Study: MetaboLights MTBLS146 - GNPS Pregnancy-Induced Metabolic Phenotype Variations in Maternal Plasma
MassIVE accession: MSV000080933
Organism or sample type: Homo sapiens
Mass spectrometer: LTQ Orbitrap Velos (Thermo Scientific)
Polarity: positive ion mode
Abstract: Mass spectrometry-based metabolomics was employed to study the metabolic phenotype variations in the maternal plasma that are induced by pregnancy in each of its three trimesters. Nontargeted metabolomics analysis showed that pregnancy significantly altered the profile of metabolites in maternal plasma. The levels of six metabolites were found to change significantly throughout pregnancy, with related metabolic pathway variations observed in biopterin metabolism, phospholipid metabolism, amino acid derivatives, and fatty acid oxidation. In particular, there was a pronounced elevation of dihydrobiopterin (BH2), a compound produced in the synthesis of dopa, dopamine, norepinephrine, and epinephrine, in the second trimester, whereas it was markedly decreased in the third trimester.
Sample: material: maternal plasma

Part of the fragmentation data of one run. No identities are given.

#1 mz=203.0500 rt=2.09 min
143.075 | 100
172.176 | 65
185.084 | 64
158.181 | 60
100.135 | 38
116.098 | 36
133.165 | 20
131.069 | 18
132.089 | 17
130.148 | 15
125.065 | 14
175.128 | 14
115.123 | 11
183.956 | 11
155.050 | 10
161.031 | 8
160.106 | 8
72.101 | 7
144.124 | 7
129.047 | 6
126.116 | 6
167.078 | 5

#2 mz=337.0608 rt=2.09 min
203.125 | 100
247.135 | 92
204.053 | 73
217.121 | 65
279.173 | 62
175.096 | 24
233.147 | 20
291.138 | 14
293.213 | 13
221.119 | 12
132.085 | 7
138.124 | 7
275.165 | 6
146.097 | 4

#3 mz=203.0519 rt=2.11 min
185.095 | 100
143.146 | 60
160.150 | 23
175.078 | 16
116.124 | 16
133.103 | 13
186.211 | 11
113.019 | 7
83.044 | 7
159.129 | 5

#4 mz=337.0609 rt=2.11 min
203.081 | 100
247.092 | 87
204.004 | 65
217.063 | 61
279.134 | 60
175.058 | 22
233.078 | 18
291.101 | 12
221.095 | 12
293.145 | 11
132.023 | 7
138.078 | 6
275.121 | 6

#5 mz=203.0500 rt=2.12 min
185.067 | 100
143.170 | 86
172.189 | 63
175.056 | 33
171.086 | 27
186.126 | 17
83.026 | 11
160.073 | 10
105.099 | 10
147.031 | 9
72.098 | 8
87.049 | 6
133.116 | 5
176.997 | 5

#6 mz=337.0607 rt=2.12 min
203.151 | 100
247.184 | 90
204.075 | 71
217.125 | 65
279.175 | 61
175.131 | 23
233.130 | 19
291.137 | 14
293.215 | 12
221.121 | 12
132.078 | 7
275.163 | 7
138.162 | 7

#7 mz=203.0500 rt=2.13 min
185.079 | 100
116.144 | 69
143.117 | 43
172.162 | 33
175.161 | 31
158.138 | 27
115.144 | 24
159.163 | 20
186.113 | 17
160.191 | 13
147.118 | 10
83.031 | 9
171.204 | 9
144.146 | 7
135.070 | 6
187.940 | 5
173.006 | 5

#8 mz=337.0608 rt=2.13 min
203.065 | 100
247.094 | 88
204.001 | 68
279.124 | 63
217.045 | 60
175.073 | 22
233.061 | 18
291.099 | 13
221.085 | 11
293.111 | 11
132.038 | 7
275.114 | 7
138.099 | 7
146.027 | 4

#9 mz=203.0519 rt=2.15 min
143.027 | 100
185.072 | 80
172.194 | 61
158.157 | 46
159.987 | 46
116.115 | 35
159.013 | 27
175.056 | 24
88.078 | 19
118.071 | 17
157.017 | 16
115.147 | 15
131.024 | 15
133.158 | 13
130.123 | 13
126.167 | 12
125.154 | 12
167.130 | 10
113.054 | 8
119.140 | 8
171.201 | 7
150.104 | 6

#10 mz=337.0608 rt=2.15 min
203.086 | 100
247.104 | 94
204.007 | 72
279.096 | 65
217.069 | 64
175.065 | 23
233.066 | 20
291.086 | 13
293.124 | 13
221.081 | 11
138.073 | 8
132.017 | 7
275.109 | 6
146.062 | 5

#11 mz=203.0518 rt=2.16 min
185.156 | 100
143.082 | 91
172.165 | 46
158.192 | 44
160.119 | 21
175.194 | 19
157.153 | 18
129.155 | 16
186.064 | 16
133.159 | 15
113.104 | 14
150.015 | 12
105.137 | 11
159.066 | 8
130.165 | 7
146.123 | 7
161.126 | 5
83.107 | 5
170.792 | 4

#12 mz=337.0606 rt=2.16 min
203.136 | 100
247.162 | 93
204.070 | 70
217.137 | 65
279.175 | 63
175.135 | 22
233.122 | 20
291.154 | 14
293.159 | 13
221.134 | 11
275.180 | 7
132.089 | 7
138.159 | 6
178.065 | 5
146.097 | 4
